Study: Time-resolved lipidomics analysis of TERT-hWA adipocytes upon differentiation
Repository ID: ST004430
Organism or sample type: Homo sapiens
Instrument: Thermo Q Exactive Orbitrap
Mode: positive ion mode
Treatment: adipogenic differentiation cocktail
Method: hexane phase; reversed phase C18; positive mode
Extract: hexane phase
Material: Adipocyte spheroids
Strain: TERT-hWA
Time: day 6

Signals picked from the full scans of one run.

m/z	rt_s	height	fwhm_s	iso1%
273.1391	1617	6.3e4	66	-
538.1461	1617	6.1e4	127	-
460.3064	1617	5.8e4	169	-
688.2013	1617	5.3e4	40	-
450.3584	1620	1.4e5	586	-
269.1749	1620	1.2e5	723	-
400.8280	1620	8.8e4	642	-
346.2227	1620	7.9e4	605	-
310.2230	1620	7.9e4	589	-
276.2174	1620	7.0e4	389	-
334.2953	1620	6.5e4	48	-
387.1360	1620	5.1e4	26	-
307.3043	1620	4.9e4	77	-
312.3629	1620	4.8e4	16	-
319.2846	1622	6.2e4	161	-
291.1568	1622	6.0e4	29	-
289.1777	1622	5.6e4	317	-
391.2639	1622	5.4e4	32	-
272.2588	1622	5.4e4	109	-
429.8438	1622	5.1e4	19	-
344.0351	1622	4.5e4	21	-
291.2532	1625	2.3e5	1096	-
546.3437	1625	1.6e5	621	-
303.2897	1625	9.1e4	943	-
292.1757	1625	7.6e4	53	-
271.2272	1625	7.4e4	523	-
567.5745	1625	4.9e4	48	-
540.4478	1628	2.2e5	1165	-
370.1289	1628	1.7e5	806	-
531.4781	1628	1.0e5	521	-
377.3268	1628	8.4e4	626	-
476.4190	1628	7.7e4	360	-
761.2215	1628	7.2e4	573	-
332.8402	1628	6.9e4	214	-
338.3420	1628	6.2e4	42	-
666.6882	1628	5.9e4	58	-
272.2225	1628	5.4e4	98	-
378.3216	1628	5.1e4	29	-
341.2678	1628	4.5e4	13	-
626.2130	1630	7.3e4	270	-
286.2016	1630	7.1e4	568	-
307.1519	1630	5.4e4	21	-
638.6570	1633	6.6e4	291	-
402.3580	1633	4.7e4	13	-
257.1903	1636	1.6e5	774	-
411.1728	1636	1.4e5	511	-
295.1519	1636	1.4e5	680	-
256.2638	1636	1.3e5	913	-
585.4500	1636	8.0e4	367	-
339.1784	1636	7.1e4	306	-
290.9526	1636	6.5e4	156	-
286.1653	1636	5.7e4	77	-
323.1825	1636	5.2e4	63	-
391.3059	1636	5.0e4	24	-
264.8529	1636	4.6e4	19	-
272.1860	1638	2.3e5	870	-
329.1575	1638	1.7e5	589	-
334.1863	1638	1.4e5	712	-
277.1418	1638	1.2e5	656	-
364.2336	1638	8.6e4	763	-
267.2687	1638	5.7e4	87	-
301.9884	1638	5.6e4	71	-
281.2108	1638	5.0e4	29	-
305.1722	1638	4.9e4	16	-
492.4420	1641	2.3e5	217	32
315.2534	1641	1.9e5	658	-
400.2336	1641	9.6e4	707	-
376.2334	1641	9.2e4	886	-
391.3112	1641	6.1e4	413	-
454.2935	1641	5.3e4	34	-
262.9130	1643	2.0e5	354	-
262.1653	1643	1.3e5	881	-
644.4954	1643	1.1e5	868	-
332.9994	1643	1.0e5	819	-
538.1642	1643	7.7e4	511	-
321.2058	1643	6.8e4	532	-
257.2114	1643	5.3e4	87	-
659.5137	1643	5.1e4	29	-
289.9318	1646	1.3e5	269	-
480.1586	1646	7.7e4	474	-
334.8373	1646	7.5e4	153	-
364.2571	1646	5.3e4	21	-
289.2740	1649	2.6e5	932	-
325.2925	1649	5.8e4	45	-
405.2641	1649	5.3e4	26	-
255.2321	1651	1.8e5	884	-
255.1958	1651	1.3e5	771	-
288.2254	1651	9.3e4	559	-
320.8716	1651	9.3e4	211	-
341.1946	1651	8.5e4	579	-
359.8593	1651	7.3e4	328	-
276.1447	1651	7.1e4	275	-
391.2583	1651	7.0e4	532	-
291.8718	1651	6.6e4	159	-
316.2121	1651	6.5e4	386	-
475.4155	1654	2.3e5	429	-
279.2321	1654	1.6e5	833	-
428.1993	1654	1.5e5	903	-
298.2460	1654	6.9e4	117	-
586.4537	1654	5.0e4	21	-
